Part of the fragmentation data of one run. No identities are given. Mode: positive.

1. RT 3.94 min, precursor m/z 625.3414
116.070  5; 120.081  7; 195.113  4; 338.200  5; 386.728  5; 438.235  5; 477.989  6; 540.007  14; 622.029  100; 623.031  27

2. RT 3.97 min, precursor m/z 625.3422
477.990  4; 540.006  13; 558.017  4; 622.029  100; 623.032  28

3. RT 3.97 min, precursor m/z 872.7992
70.065  7; 126.056  4; 167.119  5; 195.114  7; 212.105  4; 279.135  100; 280.138  13; 331.178  8; 359.170  6; 375.205  4; 430.245  10; 458.241  9; 459.247  5; 544.278  5; 555.296  4; 557.303  5; 594.319  6; 594.659  6; 626.670  4; 662.362  8; 662.869  4; 843.464  7; 843.960  5

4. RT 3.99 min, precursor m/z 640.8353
70.065  14; 136.077  8; 188.106  5; 195.113  4; 212.141  10; 226.120  10; 233.130  10; 252.136  6; 261.124  5; 263.140  94; 264.144  18; 295.176  5; 323.172  19; 333.064  100; 334.066  11; 335.062  4; 365.221  5; 434.277  7; 436.255  6; 462.270  7; 505.312  10; 533.308  22; 534.311  5; 585.304  12; 586.305  5; 625.334  4

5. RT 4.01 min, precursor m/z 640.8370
70.065  13; 136.076  9; 155.083  4; 212.139  7; 226.119  7; 233.131  10; 252.138  7; 261.124  7; 263.140  100; 264.142  17; 323.172  21; 337.223  5; 436.254  5; 462.272  8; 505.314  12; 533.309  21; 534.313  6; 585.301  13; 586.302  5; 625.333  6

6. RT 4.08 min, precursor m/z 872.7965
70.065  15; 110.074  9; 120.080  8; 126.054  13; 136.074  13; 169.132  12; 195.114  12; 197.132  9; 204.085  7; 244.132  12; 279.134  100; 280.139  22; 326.685  7; 355.168  7; 430.249  9; 458.241  16; 474.259  7; 594.321  8; 594.659  6; 614.830  7; 627.003  8; 662.365  17; 662.863  13; 746.401  7; 795.432  7; 843.463  8; 843.970  10; 847.434  7

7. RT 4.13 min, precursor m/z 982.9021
86.097  14; 133.061  31; 136.076  100; 217.135  24; 230.077  17; 231.062  25; 245.127  10; 248.088  89; 249.125  21; 249.161  14; 250.125  7; 251.104  15; 277.120  11; 277.157  13; 279.098  32; 280.102  9; 356.161  12; 374.173  11; 392.184  11; 393.141  8; 411.151  67; 412.155  14; 473.243  7; 503.233  9; 524.236  16; 580.239  14; 684.301  9; 720.789  8

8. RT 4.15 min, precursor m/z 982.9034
133.061  39; 136.076  100; 217.134  21; 230.077  13; 231.061  28; 245.127  17; 248.088  87; 249.091  15; 249.124  18; 249.162  13; 251.101  15; 277.117  18; 277.155  19; 279.098  41; 376.186  42; 392.184  13; 411.151  72; 412.155  14; 473.238  40; 474.243  18; 524.235  25; 570.290  24; 571.293  14; 580.240  18; 667.343  26; 668.344  18; 861.446  32; 862.451  27

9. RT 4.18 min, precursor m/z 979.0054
120.081  15; 133.061  29; 136.076  71; 195.114  20; 231.060  22; 248.088  69; 249.124  14; 249.160  19; 277.119  16; 279.097  30; 279.134  30; 376.185  79; 377.189  16; 394.206  19; 411.151  45; 473.236  100; 474.239  35; 548.284  28; 570.290  84; 571.300  22; 596.808  41; 597.310  34; 667.343  89; 668.344  27; 764.396  20; 861.447  91; 862.448  44; 863.455  14

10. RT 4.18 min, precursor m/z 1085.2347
167.118  10; 195.115  10; 279.134  100; 280.138  18; 394.209  13; 498.750  11; 544.273  17; 548.281  24; 548.785  16; 596.809  42; 597.310  29; 597.813  12; 645.338  13; 702.358  11; 835.429  22; 885.472  10; 885.962  17; 933.992  15; 934.497  16; 934.999  11; 982.525  25; 983.024  32; 983.524  17; 996.485  12; 1079.573  51; 1080.075  54; 1080.575  43; 1081.074  15

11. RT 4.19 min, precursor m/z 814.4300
70.065  9; 98.060  5; 120.080  10; 126.055  13; 167.119  7; 169.098  5; 195.112  17; 279.134  100; 280.137  14; 292.163  5; 323.171  7; 394.210  7; 441.911  13; 442.243  6; 474.264  5; 506.612  8; 544.280  6; 548.285  6; 565.310  6; 565.811  7; 603.289  5; 613.835  5; 614.335  8; 662.362  19; 662.865  11; 663.361  5; 746.410  5; 746.905  7

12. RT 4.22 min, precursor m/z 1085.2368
126.055  13; 169.097  13; 195.113  16; 279.134  100; 280.138  20; 394.206  15; 498.749  15; 544.272  14; 548.283  18; 596.808  47; 597.312  22; 641.326  15; 645.339  13; 662.862  14; 835.438  21; 837.440  12; 885.469  20; 885.971  16; 933.995  15; 934.499  13; 982.520  37; 983.020  37; 983.523  19; 1031.044  12; 1079.573  40; 1080.075  55; 1080.574  41; 1081.083  20

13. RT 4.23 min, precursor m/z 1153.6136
70.065  5; 126.056  4; 195.115  7; 264.173  4; 279.136  100; 280.139  15; 544.279  8; 641.333  6; 662.366  5; 662.868  4; 817.770  5; 818.101  7; 835.438  11; 836.441  5; 850.451  5; 875.468  5; 875.968  5; 885.478  5; 885.978  5; 934.005  5; 934.503  6; 982.530  7; 983.029  8; 983.532  5; 1079.581  12; 1080.084  15; 1080.584  10; 1081.091  5

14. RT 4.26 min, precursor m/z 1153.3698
70.066  6; 195.117  5; 279.138  100; 280.141  14; 544.283  8; 641.337  4; 662.369  6; 817.770  5; 818.101  6; 835.445  10; 836.446  5; 850.457  4; 875.471  6; 875.974  6; 885.479  6; 885.983  5; 934.009  5; 934.510  6; 982.534  7; 983.038  8; 983.541  5; 1079.587  11; 1080.090  13; 1080.591  10; 1081.092  5

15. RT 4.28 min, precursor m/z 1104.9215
126.057  9; 167.121  10; 195.116  15; 264.174  11; 279.138  27; 376.192  91; 377.195  23; 473.245  100; 474.249  27; 570.298  59; 571.301  19; 667.352  53; 668.355  22; 714.388  16; 714.888  11; 764.405  11; 785.083  11; 817.771  15; 818.106  17; 818.440  15; 850.124  12; 850.456  13; 850.789  11; 861.459  58; 862.462  27; 875.469  12; 875.975  12; 1104.924  13

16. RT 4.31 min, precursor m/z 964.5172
70.066  18; 126.057  22; 155.084  14; 167.121  25; 195.116  31; 212.108  17; 217.138  16; 264.174  14; 279.139  51; 302.153  22; 323.179  23; 331.181  25; 361.226  14; 376.191  100; 377.193  26; 430.246  18; 458.246  28; 473.246  82; 474.252  37; 503.784  14; 570.297  42; 571.300  29; 667.352  55; 668.353  23; 702.365  15; 764.408  16; 861.453  49; 862.469  17

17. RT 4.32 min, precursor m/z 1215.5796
136.078  64; 183.152  29; 211.148  27; 226.122  74; 227.108  16; 244.133  18; 265.122  32; 267.139  58; 292.133  23; 355.166  100; 374.211  36; 389.188  71; 390.191  21; 420.195  18; 430.203  25; 486.239  18; 517.245  22; 558.261  21; 565.305  39; 614.299  65; 615.300  18; 645.306  21; 728.367  42; 729.386  17; 1033.456  39; 1034.461  21; 1074.499  51; 1075.500  26

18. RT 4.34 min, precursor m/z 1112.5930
126.057  13; 167.121  7; 195.117  16; 279.138  12; 323.175  7; 339.206  15; 361.228  6; 376.191  54; 377.194  15; 473.245  87; 474.250  22; 570.297  52; 571.302  16; 661.372  8; 662.374  8; 667.350  73; 668.358  24; 681.867  8; 730.404  9; 764.400  15; 765.404  8; 861.458  100; 862.460  55; 863.460  13; 1024.538  11; 1025.536  6; 1095.567  7; 1112.584  38

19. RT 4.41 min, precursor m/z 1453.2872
226.122  5; 264.175  4; 341.188  5; 420.231  7; 438.241  26; 439.244  8; 517.286  4; 535.295  43; 536.298  15; 614.337  14; 615.340  7; 632.348  29; 633.352  13; 729.402  100; 730.405  53; 731.407  16; 732.403  4; 876.472  11; 877.475  7; 1259.016  6; 1259.352  8; 1259.685  8; 1260.016  6; 1445.121  4; 1449.534  4

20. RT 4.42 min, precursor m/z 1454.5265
195.116  4; 226.123  5; 264.175  5; 341.188  6; 420.230  5; 438.240  26; 439.244  8; 517.285  5; 535.294  44; 536.296  15; 614.337  14; 615.338  7; 632.348  27; 633.349  12; 729.401  100; 730.403  50; 731.407  15; 732.401  5; 876.470  12; 877.474  5; 1166.812  6; 1167.018  7; 1167.221  6; 1259.017  6; 1259.346  8; 1259.681  6; 1260.018  5; 1454.529  98

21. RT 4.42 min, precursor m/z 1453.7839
226.122  5; 264.175  4; 323.176  4; 341.188  6; 420.231  6; 438.241  28; 439.243  9; 517.282  5; 535.294  46; 536.297  19; 537.299  4; 614.337  15; 615.340  7; 632.347  29; 633.349  13; 729.401  100; 730.404  56; 731.408  18; 732.404  4; 876.472  10; 877.475  7; 1259.014  4; 1259.351  7; 1259.682  7; 1260.019  6; 1444.782  4; 1445.113  4; 1453.777  9

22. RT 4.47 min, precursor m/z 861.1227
70.065  17; 120.083  24; 155.082  28; 167.121  19; 195.116  37; 217.138  19; 279.138  41; 298.170  17; 302.154  65; 323.176  30; 331.179  21; 346.697  16; 376.190  84; 377.192  21; 389.223  17; 400.215  18; 401.219  17; 473.244  84; 474.247  32; 533.310  17; 570.299  43; 571.297  23; 667.351  67; 668.358  35; 696.375  100; 697.379  35; 702.366  16; 764.406  16

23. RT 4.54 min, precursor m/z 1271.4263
126.056  20; 167.120  16; 195.115  22; 438.240  44; 439.240  15; 535.293  59; 536.295  17; 614.334  20; 632.345  38; 696.378  74; 697.381  28; 729.398  100; 730.402  48; 810.920  15; 860.454  22; 860.956  15; 1018.541  29; 1019.544  18; 1024.537  34; 1025.537  17; 1056.897  27; 1057.228  23; 1057.565  17; 1121.266  43; 1121.598  72; 1121.932  72; 1122.267  51; 1122.601  27

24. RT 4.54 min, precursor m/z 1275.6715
126.056  25; 195.115  29; 233.131  24; 261.127  20; 302.154  21; 438.240  31; 535.293  37; 632.346  25; 696.377  79; 697.381  36; 729.398  58; 730.401  27; 860.955  16; 1018.543  27; 1019.547  22; 1024.535  32; 1025.540  19; 1056.894  25; 1057.230  32; 1057.564  28; 1057.900  19; 1121.263  32; 1121.598  91; 1121.932  100; 1122.266  93; 1122.598  60; 1122.933  26; 1275.665  33

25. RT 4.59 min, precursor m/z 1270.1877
126.056  15; 195.116  20; 226.122  15; 264.174  12; 323.174  12; 341.186  14; 438.239  56; 439.240  13; 535.292  62; 536.296  20; 575.302  13; 614.335  28; 632.345  36; 633.352  16; 696.378  54; 697.378  21; 729.398  100; 730.403  53; 731.402  18; 876.469  12; 1018.545  21; 1019.552  13; 1024.533  20; 1025.538  15; 1121.261  16; 1121.596  31; 1121.939  31; 1122.270  18

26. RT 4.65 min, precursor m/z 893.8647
86.097  18; 110.073  13; 119.050  5; 120.082  49; 121.085  5; 129.067  4; 129.104  12; 136.077  100; 137.081  8; 155.084  5; 159.080  10; 187.073  6; 201.125  12; 212.106  17; 229.122  5; 263.106  6; 279.100  8; 297.195  8; 302.102  6; 582.318  5; 612.790  9; 613.289  5; 669.353  6; 669.848  4; 718.339  13; 718.839  10; 774.881  9; 775.383  8

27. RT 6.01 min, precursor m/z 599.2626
142.939  19; 311.127  100; 312.130  17; 313.125  7; 329.136  6; 599.264  8

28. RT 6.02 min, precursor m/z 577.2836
142.940  24; 311.127  100; 312.130  16; 313.128  7

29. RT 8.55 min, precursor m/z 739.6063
120.968  13; 184.074  73; 282.281  8; 308.300  9; 310.310  10; 337.278  12; 339.291  7; 381.298  100; 382.305  25; 383.299  5; 385.237  14; 402.238  8; 560.500  6; 599.502  8; 684.486  5; 701.442  5

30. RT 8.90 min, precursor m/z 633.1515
223.064  6; 224.064  3; 225.043  2; 225.061  3; 226.045  1; 281.051  2; 282.054  2; 283.048  1; 285.012  3; 286.012  2; 287.009  2; 299.061  3; 300.061  2; 301.060  4; 341.014  1; 342.020  1; 343.013  1; 355.072  5; 356.072  6; 357.069  12; 358.069  3; 359.029  2; 360.033  2; 361.031  2; 371.103  1; 372.099  1; 373.100  3; 633.149  100

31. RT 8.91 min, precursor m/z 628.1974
73.047  8; 149.046  10; 167.057  6; 207.035  8; 223.064  46; 224.065  11; 225.045  26; 226.045  6; 267.001  18; 281.052  18; 282.054  6; 285.011  31; 286.011  6; 287.009  5; 297.084  7; 299.062  43; 300.063  14; 301.062  6; 341.018  13; 355.071  100; 356.071  37; 357.068  17; 359.029  24; 360.031  6; 371.100  20; 372.102  6; 373.093  5; 429.090  10

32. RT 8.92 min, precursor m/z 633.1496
73.047  1; 80.948  2; 223.065  7; 224.064  3; 225.045  4; 226.051  2; 227.042  3; 267.000  3; 268.997  2; 281.052  3; 283.052  2; 285.011  5; 286.011  3; 287.010  3; 299.063  3; 300.064  2; 301.060  4; 343.019  2; 355.069  7; 356.071  4; 357.068  12; 358.067  4; 360.028  2; 361.031  2; 362.025  2; 371.104  2; 373.104  2; 633.149  100

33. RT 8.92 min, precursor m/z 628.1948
73.048  5; 149.044  6; 207.033  6; 223.065  33; 224.067  11; 225.044  27; 226.044  5; 267.001  18; 281.051  22; 282.056  5; 285.012  30; 286.009  8; 287.010  7; 297.086  5; 299.062  41; 300.062  6; 301.063  4; 341.019  8; 355.071  100; 356.072  30; 357.071  20; 359.028  16; 360.034  9; 371.102  16; 372.104  5; 373.104  5; 429.088  8

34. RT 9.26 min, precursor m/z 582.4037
142.937  4; 164.920  21; 166.918  3; 582.403  100

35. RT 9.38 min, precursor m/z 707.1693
184.074  2; 223.065  2; 224.065  2; 225.058  1; 267.998  1; 281.051  1; 283.053  1; 285.013  1; 287.008  1; 299.063  2; 300.063  1; 301.060  3; 341.018  1; 343.021  2; 355.071  4; 356.073  4; 357.068  7; 358.069  2; 359.031  2; 360.028  1; 361.026  3; 371.102  2; 372.102  1; 373.100  2; 429.085  1; 430.089  1; 431.089  1; 707.169  100

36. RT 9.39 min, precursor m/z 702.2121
73.046  10; 147.067  7; 149.047  11; 184.074  11; 207.033  10; 223.065  48; 224.064  12; 225.045  19; 267.003  19; 281.052  31; 282.055  10; 285.011  43; 297.083  18; 299.062  48; 300.064  12; 341.019  23; 342.021  8; 355.071  100; 356.072  47; 357.070  24; 358.070  9; 359.029  48; 360.031  12; 371.103  31; 372.103  16; 429.088  29; 430.089  12; 431.091  8

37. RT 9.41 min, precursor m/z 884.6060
184.073  1; 884.606  100

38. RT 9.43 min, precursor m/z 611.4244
255.230  2; 283.264  4; 611.424  100

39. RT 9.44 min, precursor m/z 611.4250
164.923  3; 284.818  3; 352.852  3; 354.073  2; 611.424  100

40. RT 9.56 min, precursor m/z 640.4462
80.949  2; 115.088  4; 242.849  2; 284.821  2; 496.444  4; 640.445  100

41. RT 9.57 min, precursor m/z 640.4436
80.948  1; 173.155  2; 200.952  1; 284.816  2; 495.429  1; 496.445  3; 497.450  1; 640.445  100

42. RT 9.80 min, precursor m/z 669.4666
284.815  6; 311.296  6; 400.731  3; 667.410  6; 669.464  100

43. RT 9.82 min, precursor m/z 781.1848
184.074  7; 223.066  3; 224.064  2; 225.046  3; 267.000  2; 281.051  2; 285.012  2; 286.013  1; 287.007  2; 299.063  4; 300.064  3; 301.060  2; 341.017  2; 342.021  1; 343.018  2; 355.072  10; 356.071  7; 357.067  8; 358.066  2; 359.030  5; 360.028  2; 361.027  3; 371.104  3; 372.103  3; 373.101  5; 430.090  3; 431.090  2; 781.187  100

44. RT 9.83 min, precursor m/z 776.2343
149.046  9; 167.056  6; 184.074  34; 223.065  26; 224.066  7; 225.045  9; 267.002  8; 281.052  20; 285.011  18; 286.010  6; 297.085  9; 299.064  38; 300.064  11; 301.060  7; 341.020  18; 355.071  100; 356.071  32; 357.068  22; 359.030  33; 360.027  9; 361.031  8; 371.101  38; 372.101  15; 373.098  8; 415.036  7; 429.088  23; 430.087  7; 445.120  8

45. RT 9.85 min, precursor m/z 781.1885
146.983  3; 167.058  3; 184.073  41; 223.066  4; 268.002  2; 281.051  3; 283.049  3; 284.817  4; 285.005  5; 299.063  3; 300.063  5; 301.056  3; 341.019  2; 342.771  7; 355.071  12; 356.073  5; 357.070  5; 358.073  4; 359.031  3; 360.028  4; 361.031  6; 371.097  3; 372.106  3; 373.100  5; 431.093  4; 446.725  2; 781.187  100

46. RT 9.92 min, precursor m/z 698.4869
158.968  1; 173.152  1; 184.076  2; 184.889  2; 190.905  2; 284.814  2; 342.772  1; 441.254  2; 497.307  2; 522.522  2; 600.509  1; 698.487  100

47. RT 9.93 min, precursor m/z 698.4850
115.111  1; 123.043  2; 190.903  2; 196.866  2; 216.923  1; 256.270  2; 264.268  1; 266.283  2; 284.296  4; 285.297  1; 299.060  2; 302.308  1; 522.527  14; 523.540  2; 540.537  5; 541.539  2; 599.503  1; 698.486  100

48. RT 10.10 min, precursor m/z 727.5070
80.947  2; 123.042  2; 133.102  3; 174.156  2; 198.865  2; 216.926  2; 266.282  2; 284.816  2; 342.774  2; 361.279  10; 362.278  4; 364.257  4; 365.265  2; 685.434  6; 686.441  2; 725.489  2; 725.550  2; 727.507  100

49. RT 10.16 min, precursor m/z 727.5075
105.072  10; 264.273  7; 284.817  7; 342.771  6; 361.274  26; 362.272  6; 364.261  10; 558.492  15; 559.497  10; 685.424  12; 725.511  7; 727.503  100

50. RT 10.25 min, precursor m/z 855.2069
149.045  5; 223.064  10; 224.063  4; 225.045  4; 267.001  4; 281.051  7; 285.009  6; 286.011  4; 299.063  12; 300.063  6; 301.058  5; 341.015  3; 342.019  4; 355.070  26; 356.071  21; 357.069  23; 358.068  4; 359.030  7; 359.062  4; 360.030  7; 361.028  5; 371.100  8; 372.103  5; 373.098  6; 429.089  3; 430.087  5; 431.092  4; 855.205  100

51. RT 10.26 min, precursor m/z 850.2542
223.066  21; 224.065  6; 225.045  10; 267.001  5; 281.053  13; 285.010  12; 297.082  12; 299.063  28; 300.064  11; 301.063  5; 341.020  16; 342.024  5; 355.071  100; 356.071  35; 357.069  14; 358.072  6; 359.029  23; 360.034  5; 371.102  35; 372.103  8; 373.092  7; 374.089  5; 415.041  4; 429.090  25; 430.092  5; 431.089  5; 445.120  11; 446.119  7

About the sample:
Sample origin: Homo sapiens
Acquired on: maXis
Method: Vials
Material: saliva
Time: time point 1
Extract: methanol
Project: SEED - Saliva Metabolomics
Accession: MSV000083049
